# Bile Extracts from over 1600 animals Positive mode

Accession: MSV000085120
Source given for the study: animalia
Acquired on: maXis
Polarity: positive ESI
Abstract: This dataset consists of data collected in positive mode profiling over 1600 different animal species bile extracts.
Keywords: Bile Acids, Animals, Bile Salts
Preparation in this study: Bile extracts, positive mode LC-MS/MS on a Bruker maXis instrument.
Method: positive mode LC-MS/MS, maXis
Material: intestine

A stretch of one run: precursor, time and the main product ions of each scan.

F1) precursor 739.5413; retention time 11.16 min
[97.0977, 4], [184.0614, 4], [204.0990, 4], [314.8887, 4]
[333.2381, 4], [341.2728, 4], [361.2642, 4], [369.3550, 5]
[373.1721, 4], [389.3120, 4], [601.4969, 5], [603.5312, 25]
[604.5255, 17], [605.5410, 4], [668.5357, 4], [668.5891, 5]
[671.4545, 7], [671.5556, 100], [672.4205, 6], [672.5594, 33]
[673.5372, 7], [673.5671, 9], [735.6304, 5], [736.5826, 6]
[737.5211, 7], [737.6358, 6], [737.7350, 4]

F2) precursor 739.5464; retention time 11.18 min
[220.2134, 3], [252.2693, 6], [363.2406, 3], [601.5007, 3]
[603.5247, 14], [604.4514, 3], [604.5468, 9], [668.5987, 4]
[669.5272, 5], [669.5706, 3], [671.5560, 100], [672.3916, 3]
[672.4597, 9], [672.5653, 53], [673.4799, 4], [673.5455, 10]
[693.5142, 3], [737.6001, 7], [737.6834, 4], [737.7264, 5]

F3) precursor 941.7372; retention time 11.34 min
[158.9621, 29], [226.9495, 100], [227.9459, 6], [294.9388, 10]
[334.1252, 6], [362.9322, 12], [377.2300, 7], [388.2622, 5]
[430.9182, 5], [645.4513, 6], [659.4745, 7], [670.6061, 18]
[671.5383, 6], [683.4628, 6], [871.7432, 6], [875.7078, 6]
[937.5521, 7], [938.7166, 13], [938.8050, 6], [939.7136, 18]
[941.7249, 48]

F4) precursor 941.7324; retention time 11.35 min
[158.9629, 20], [176.9841, 5], [187.8930, 4], [226.9483, 100]
[294.9411, 14], [367.2336, 12], [395.2831, 5], [643.5408, 5]
[660.4971, 4], [670.5918, 13], [671.5652, 6], [671.6260, 9]
[870.6460, 5], [874.6620, 8], [937.6835, 5], [937.7153, 5]
[938.7199, 6], [939.6852, 10], [939.7799, 12]

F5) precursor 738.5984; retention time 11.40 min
[158.9657, 7], [185.0728, 4], [226.9473, 4], [348.2386, 4]
[367.2291, 10], [535.4974, 4], [603.5344, 6], [604.5330, 6]
[670.5024, 14], [670.6045, 100], [671.5649, 31], [671.6103, 33]
[672.5546, 11], [672.6007, 13], [673.5255, 4], [681.4357, 5]
[735.5667, 16], [735.6237, 10], [736.5309, 4], [736.5953, 5]
[736.6526, 6], [738.5895, 4]

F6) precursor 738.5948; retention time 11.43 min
[226.9465, 3], [367.2361, 5], [368.2441, 4], [369.3410, 2]
[603.5344, 5], [604.5392, 4], [652.5894, 2], [670.6065, 100]
[671.4529, 3], [671.6050, 44], [672.5292, 3], [672.6076, 17]
[735.5412, 4], [735.5969, 7], [736.5575, 4], [736.7095, 2]
[738.5988, 3]

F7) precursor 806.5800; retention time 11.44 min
[146.9723, 4], [158.9639, 4], [184.0463, 2], [184.0664, 5]
[197.0730, 2], [226.9513, 4], [287.1569, 3], [305.1975, 2]
[580.3990, 2], [625.5375, 2], [670.3214, 3], [670.4150, 3]
[670.6106, 100], [671.4543, 3], [671.6106, 61], [672.4952, 2]
[672.6085, 7], [673.5748, 4], [674.5795, 2], [749.5281, 3]
[802.7491, 3], [803.6362, 4], [803.7609, 4], [804.6025, 3]

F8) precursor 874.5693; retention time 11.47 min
[108.0829, 3], [158.9624, 100], [159.9675, 3], [213.0680, 2]
[226.9501, 78], [229.0857, 2], [286.1794, 2], [292.1208, 3]
[295.1922, 2], [460.3069, 2], [670.5035, 4], [670.6154, 29]
[671.5595, 3], [671.6100, 10], [672.5953, 2], [672.6387, 3]
[808.5591, 2], [870.6833, 4], [871.5800, 4], [871.6656, 6]
[871.7203, 7], [871.8391, 10], [872.5874, 2], [872.6846, 4]
[872.7397, 4], [872.8196, 5]

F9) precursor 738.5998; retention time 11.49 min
[367.2462, 6], [670.4681, 4], [670.6089, 100], [671.6124, 46]
[672.6143, 11], [673.6230, 2], [735.5891, 3], [736.5718, 3]

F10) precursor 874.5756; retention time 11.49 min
[158.9614, 100], [226.9502, 85], [227.9411, 3], [309.1637, 2]
[359.3103, 2], [381.2546, 2], [465.2155, 2], [670.6105, 32]
[671.4715, 4], [671.5931, 13], [672.6173, 6], [735.5818, 2]
[737.6223, 2], [740.5490, 3], [806.6252, 3], [870.6821, 5]
[871.5793, 2], [871.6963, 10], [871.8386, 9], [872.6605, 5]
[872.7068, 5], [872.7626, 2], [872.8491, 5]

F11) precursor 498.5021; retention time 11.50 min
[121.0902, 1], [158.9655, 11], [226.9497, 4], [294.9373, 1]
[303.8129, 1], [496.4602, 2], [498.5005, 100]

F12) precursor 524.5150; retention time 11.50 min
[153.0957, 2], [162.1149, 2], [248.1353, 2], [276.2585, 2]
[524.5209, 100]

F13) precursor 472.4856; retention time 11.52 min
[200.9518, 4], [360.3389, 3], [371.0155, 3], [392.2551, 3]
[472.4858, 100]

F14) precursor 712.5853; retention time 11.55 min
[187.1419, 3], [342.2549, 3], [428.3384, 5], [472.3449, 3]
[643.5198, 4], [643.5652, 4], [644.5928, 100], [645.4432, 4]
[645.5952, 65], [646.4718, 3], [646.5412, 7], [646.5992, 11]
[647.5071, 3], [709.5940, 7], [709.6411, 5], [710.6161, 3]
[710.6500, 7]

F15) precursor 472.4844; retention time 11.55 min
[135.0014, 4], [268.9739, 2], [425.2811, 2], [472.4857, 100]

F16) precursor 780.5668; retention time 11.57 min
[134.9955, 3], [146.9636, 4], [146.9872, 7], [158.9655, 6]
[184.0674, 3], [301.2473, 3], [414.3141, 3], [598.4578, 3]
[599.5228, 3], [644.5939, 100], [645.4305, 3], [645.6001, 50]
[646.6022, 11], [647.5896, 3], [647.6262, 3], [712.5743, 3]
[713.5444, 4], [713.6039, 3], [747.7628, 3], [777.5916, 5]
[778.6587, 5], [778.7827, 3]

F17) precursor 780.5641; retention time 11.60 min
[121.1015, 4], [127.1108, 4], [146.9568, 4], [146.9774, 12]
[158.9570, 8], [184.0461, 5], [184.0748, 4], [226.9564, 6]
[270.9694, 5], [350.3098, 4], [385.1937, 4], [446.7599, 3]
[467.2475, 4], [599.4426, 5], [599.4985, 13], [644.4453, 6]
[644.5855, 100], [645.4658, 9], [645.5237, 16], [645.5980, 61]
[646.4889, 4], [646.6085, 8], [647.4603, 4], [713.5614, 6]
[715.5840, 4], [723.4909, 4], [778.7120, 7], [778.7651, 4]

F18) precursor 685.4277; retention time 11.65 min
[194.1271, 5], [226.9610, 5], [317.1676, 4], [319.2060, 5]
[617.5584, 5], [682.5858, 9], [683.5124, 7], [683.6371, 100]
[685.4216, 53]

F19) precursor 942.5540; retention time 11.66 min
[158.9603, 26], [184.0423, 4], [226.9019, 5], [226.9516, 100]
[243.9314, 4], [294.9326, 5], [317.1572, 3], [367.2275, 6]
[395.2211, 3], [670.5342, 4], [670.6132, 16], [671.6072, 8]
[689.5425, 3], [739.5325, 3], [808.5545, 4], [909.7173, 3]
[938.7540, 5], [938.8387, 3], [939.6296, 5], [939.7329, 8]
[940.7324, 7], [940.9015, 3]

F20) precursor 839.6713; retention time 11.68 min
[158.9608, 10], [226.8913, 7], [226.9477, 100], [227.9541, 14]
[239.2439, 5], [263.1578, 7], [289.1727, 7], [319.2226, 7]
[331.2200, 5], [362.9027, 19], [430.9076, 6], [432.9401, 6]
[555.4210, 7], [559.4399, 6], [611.4643, 5], [662.5390, 6]
[706.5835, 5], [773.6310, 6], [783.5352, 5], [835.6798, 8]
[836.6015, 6], [836.6857, 14], [836.7788, 10], [836.8417, 7]
[837.6002, 7], [837.6798, 22], [837.8171, 5], [839.6647, 52]

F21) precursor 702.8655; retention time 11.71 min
[104.1027, 4], [136.0101, 4], [158.9617, 36], [162.0369, 5]
[184.0700, 66], [185.0745, 5], [226.9501, 100], [293.0581, 4]
[294.9388, 6], [335.1830, 14], [362.9240, 7], [672.5154, 4]
[699.5054, 4], [699.5651, 6], [700.5001, 5], [700.6414, 4]

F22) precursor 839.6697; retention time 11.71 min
[158.9655, 7], [184.0712, 8], [226.8983, 11], [226.9499, 100]
[293.2111, 7], [294.9374, 9], [299.1926, 6], [315.1677, 6]
[319.2278, 10], [335.2479, 7], [362.9197, 16], [363.9325, 8]
[430.9158, 7], [581.4222, 8], [583.4415, 6], [585.4529, 6]
[586.4525, 6], [613.4854, 6], [773.6455, 7], [835.7014, 6]
[835.8334, 8], [836.6926, 23], [836.8312, 11], [837.5146, 8]
[837.6404, 12], [837.6978, 20], [837.8351, 13], [839.6758, 80]

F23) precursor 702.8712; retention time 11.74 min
[154.9690, 5], [158.9646, 34], [184.0704, 98], [215.1561, 4]
[226.8843, 5], [226.9512, 100], [294.9302, 12], [299.1985, 5]
[311.2699, 5], [335.1913, 7], [362.9306, 9], [364.9425, 6]
[369.3876, 4], [699.5533, 9], [700.6021, 6]

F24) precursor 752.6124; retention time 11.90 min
[158.9619, 5], [174.0554, 4], [175.0219, 4], [184.0723, 5]
[226.9528, 3], [283.2700, 4], [342.3284, 3], [343.2179, 5]
[379.2143, 4], [383.2065, 4], [415.0134, 3], [666.5778, 4]
[680.5675, 4], [683.5880, 5], [684.4870, 12], [684.6224, 100]
[685.5663, 19], [685.6291, 54], [686.4424, 4], [686.5594, 6]
[686.6373, 14], [687.6191, 5], [709.3784, 4], [710.3961, 4]
[749.5394, 4], [749.5818, 4], [750.5539, 5], [750.5987, 5]

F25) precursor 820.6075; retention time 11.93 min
[136.0899, 6], [184.0645, 21], [205.0631, 6], [226.9414, 7]
[283.2562, 5], [308.3051, 6], [436.3095, 5], [564.4725, 6]
[684.5096, 7], [684.5620, 15], [684.6231, 100], [685.6284, 45]
[686.6585, 8], [687.6296, 6], [695.3398, 6], [749.6158, 5]
[759.5120, 6], [817.5616, 7], [817.6332, 8], [818.6303, 12]
[818.6984, 8], [820.5986, 8]

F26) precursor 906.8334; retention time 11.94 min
[107.9677, 7], [133.0994, 5], [134.0942, 5], [158.9652, 17]
[218.9138, 5], [226.9516, 100], [227.9485, 13], [228.9568, 5]
[244.1712, 5], [270.9509, 6], [294.9357, 9], [319.2465, 6]
[331.2532, 5], [362.9236, 40], [430.9160, 19], [498.8956, 9]
[684.5972, 8], [773.9244, 5], [835.6780, 6], [836.6962, 5]
[837.6914, 6], [839.6695, 6], [840.6846, 8], [841.6450, 10]
[842.6017, 5], [903.7034, 7], [904.6823, 13], [904.7897, 6]

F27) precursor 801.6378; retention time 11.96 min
[158.9564, 6], [161.1336, 7], [164.1473, 5], [179.1767, 6]
[184.0657, 10], [194.0818, 5], [226.9505, 24], [294.9330, 6]
[369.2356, 45], [370.2411, 16], [401.2575, 23], [405.2747, 6]
[433.2865, 43], [434.2585, 12], [434.2964, 19], [435.2921, 9]
[521.4088, 6], [797.8334, 6], [799.5928, 23], [801.6387, 100]

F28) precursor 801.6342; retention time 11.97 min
[184.0739, 5], [200.9428, 5], [226.9136, 5], [226.9552, 25]
[293.2101, 4], [294.9393, 4], [362.9252, 5], [369.2366, 50]
[370.2458, 10], [392.8830, 4], [401.2227, 6], [401.2687, 25]
[402.2484, 7], [433.2184, 6], [433.2903, 73], [434.2963, 11]
[435.3617, 4], [469.4047, 4], [519.3732, 4], [663.5508, 6]
[670.5358, 4], [670.6031, 7], [798.6631, 4], [799.5138, 5]
[799.5795, 4], [799.6459, 8], [799.7744, 5], [801.6339, 100]

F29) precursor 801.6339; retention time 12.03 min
[111.0939, 1], [125.1226, 1], [146.9850, 2], [165.1625, 1]
[226.9452, 4], [293.1795, 1], [362.9213, 2], [369.2383, 27]
[370.2351, 8], [371.2484, 2], [401.2620, 12], [402.2357, 2]
[402.2738, 2], [430.2003, 1], [433.2864, 32], [434.1754, 1]
[434.2938, 8], [449.4210, 1], [559.4116, 1], [560.4399, 2]
[573.4174, 1], [670.6035, 1], [769.6261, 3], [770.5984, 2]
[797.8005, 2], [799.5878, 1], [799.6274, 2], [801.6346, 100]

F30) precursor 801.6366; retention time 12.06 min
[147.1159, 1], [158.9608, 1], [226.9467, 7], [243.9250, 1]
[362.9215, 1], [369.0590, 1], [369.2387, 36], [369.3440, 2]
[370.2415, 9], [370.3593, 1], [371.2302, 2], [386.2420, 1]
[401.2614, 18], [402.2248, 2], [402.2612, 5], [403.2658, 1]
[433.2896, 38], [434.2960, 10], [435.2915, 1], [769.6174, 3]
[770.6081, 1], [797.7049, 1], [798.6886, 1], [799.5144, 1]
[799.5639, 1], [799.6399, 2], [799.6921, 2], [801.6371, 100]

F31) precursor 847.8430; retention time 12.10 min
[147.1152, 6], [153.1284, 7], [158.9621, 7], [161.1355, 9]
[175.1445, 10], [176.0700, 6], [184.0769, 12], [212.1635, 5]
[219.2053, 5], [226.9522, 26], [243.2064, 6], [312.9741, 6]
[313.2840, 5], [369.3516, 28], [439.8678, 7], [577.2319, 6]
[599.5122, 8], [602.4462, 6], [715.6191, 5], [783.5700, 8]
[844.6528, 11], [844.7773, 5], [844.8316, 6], [845.6287, 8]
[845.7077, 13], [845.7683, 11], [845.8154, 15], [847.8430, 100]

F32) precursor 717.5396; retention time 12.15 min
[107.9642, 4], [135.1198, 4], [158.9651, 7], [175.9327, 4]
[184.0716, 30], [200.9533, 6], [216.9182, 6], [226.9500, 43]
[243.9375, 12], [244.9499, 5], [244.9809, 4], [251.1176, 4]
[270.9718, 4], [273.2527, 4], [302.9746, 4], [311.9178, 6]
[314.1586, 4], [349.1363, 9], [349.1956, 100], [350.1972, 27]
[369.3442, 5], [378.9246, 4], [542.4787, 5], [717.5354, 42]

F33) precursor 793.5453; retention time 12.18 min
[146.9761, 26], [158.9528, 6], [184.0360, 8], [184.0706, 89]
[185.0766, 15], [216.9220, 8], [226.9164, 6], [226.9509, 17]
[317.9054, 11], [369.3468, 7], [385.8789, 5], [542.3456, 6]
[542.4852, 100], [543.4254, 11], [543.4893, 46], [544.4365, 5]
[544.4716, 6], [592.7935, 5], [666.3293, 6], [666.4810, 89]
[667.4831, 49], [668.4645, 10], [725.3882, 5], [725.5558, 77]
[726.5560, 25], [727.5627, 5], [733.4879, 10], [791.6261, 6]

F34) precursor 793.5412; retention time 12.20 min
[146.9811, 34], [153.1345, 4], [158.9685, 4], [184.0384, 7]
[184.0721, 87], [185.0785, 11], [200.9509, 12], [226.9507, 18]
[336.9315, 5], [404.9077, 4], [520.5043, 5], [542.3713, 5]
[542.4866, 93], [543.4075, 6], [543.4938, 30], [544.4963, 7]
[591.5683, 4], [658.6086, 5], [666.3500, 5], [666.4830, 100]
[667.3821, 9], [667.4842, 48], [668.4453, 4], [668.4883, 6]
[725.5560, 84], [726.4952, 11], [726.5552, 37], [727.5704, 10]

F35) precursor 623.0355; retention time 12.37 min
[125.9904, 7], [245.9349, 6], [247.9323, 5], [248.9759, 5]
[269.9381, 9], [287.9417, 11], [289.9389, 8], [290.9274, 6]
[291.9414, 6], [292.9219, 5], [331.9465, 13], [351.9622, 8]
[352.9406, 7], [353.9497, 5], [391.9715, 6], [393.9679, 30]
[394.9729, 7], [413.9758, 20], [415.9709, 12], [455.9739, 17]
[457.9775, 11], [475.9922, 17], [477.9926, 34], [478.9697, 6]
[540.0063, 100], [541.0040, 11], [558.0156, 38], [623.0302, 75]

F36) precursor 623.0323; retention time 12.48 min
[245.9373, 5], [269.9351, 5], [274.9358, 4], [287.9495, 5]
[289.9364, 7], [292.9258, 4], [329.9635, 4], [331.9548, 9]
[333.9391, 5], [351.9581, 11], [352.9449, 4], [353.9550, 7]
[373.9728, 6], [393.9702, 27], [395.9740, 4], [413.9798, 18]
[415.9710, 16], [455.9882, 16], [457.9706, 5], [475.9923, 26]
[477.9901, 39], [478.9726, 6], [478.9980, 7], [540.0072, 99]
[541.0054, 12], [557.9424, 4], [558.0159, 33], [623.0335, 100]

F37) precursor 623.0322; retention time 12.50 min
[125.9901, 6], [245.9357, 7], [247.9324, 5], [289.9463, 9]
[291.9381, 5], [329.9594, 5], [331.9551, 16], [333.9506, 6]
[349.9648, 6], [351.9577, 9], [352.9482, 6], [353.9462, 6]
[393.9678, 22], [395.9652, 5], [413.9776, 13], [414.9603, 5]
[415.9748, 18], [455.9885, 23], [457.9831, 9], [475.9974, 22]
[477.9884, 43], [478.9682, 6], [494.0048, 5], [540.0057, 100]
[541.0034, 12], [558.0145, 34], [602.0255, 5], [623.0341, 100]

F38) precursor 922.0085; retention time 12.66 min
[158.9649, 5], [922.0108, 100]

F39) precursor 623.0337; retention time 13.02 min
[269.9382, 4], [287.9431, 5], [289.9442, 6], [290.9233, 5]
[291.9331, 4], [311.9458, 6], [329.9602, 6], [331.9541, 14]
[351.9573, 8], [352.9427, 4], [353.9567, 4], [373.9668, 4]
[393.9690, 19], [395.9609, 4], [413.9720, 13], [415.9673, 12]
[416.9727, 4], [455.9872, 21], [457.9826, 7], [475.9924, 24]
[477.9881, 40], [478.9791, 5], [539.9057, 7], [540.0061, 100]
[541.0077, 12], [558.0179, 31], [559.0254, 4], [623.0330, 90]

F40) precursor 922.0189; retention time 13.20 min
[567.1426, 5], [789.9886, 5], [922.0065, 100]

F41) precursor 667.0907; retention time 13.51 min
[339.2008, 2], [361.0847, 3], [376.8984, 2], [415.9575, 2]
[436.9196, 3], [539.9419, 2], [540.0155, 10], [541.0074, 3]
[621.8346, 4], [622.0325, 100], [622.8813, 3], [623.0342, 11]
[624.0413, 3]

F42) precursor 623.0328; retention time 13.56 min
[125.9909, 4], [204.9754, 4], [269.9392, 4], [287.9453, 4]
[289.9418, 6], [290.9278, 4], [291.9311, 4], [331.9538, 9]
[333.9480, 4], [351.9543, 7], [353.9496, 5], [371.9674, 3]
[393.9670, 17], [395.9743, 4], [413.9766, 15], [415.9734, 14]
[416.9553, 3], [455.9897, 15], [457.9897, 6], [475.9913, 22]
[477.9880, 35], [478.9870, 6], [539.8957, 4], [540.0069, 90]
[541.0121, 13], [558.0150, 34], [559.0155, 4], [623.0299, 100]

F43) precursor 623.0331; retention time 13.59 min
[125.9910, 5], [247.9328, 4], [269.9362, 5], [287.9485, 5]
[289.9411, 8], [290.9254, 4], [291.9393, 6], [311.9477, 5]
[331.9512, 11], [333.9471, 6], [351.9596, 9], [373.9663, 5]
[391.9751, 5], [393.9702, 23], [395.9648, 4], [413.9773, 17]
[415.9686, 13], [455.9846, 19], [457.9836, 7], [475.9918, 23]
[476.9905, 4], [477.9898, 43], [478.9878, 5], [540.0038, 100]
[541.0104, 12], [558.0173, 33], [559.0195, 6], [623.0309, 88]

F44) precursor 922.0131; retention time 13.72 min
[301.1328, 5], [305.1545, 3], [339.2102, 3], [677.9853, 4]
[678.9561, 3], [790.0212, 4], [922.0190, 100]
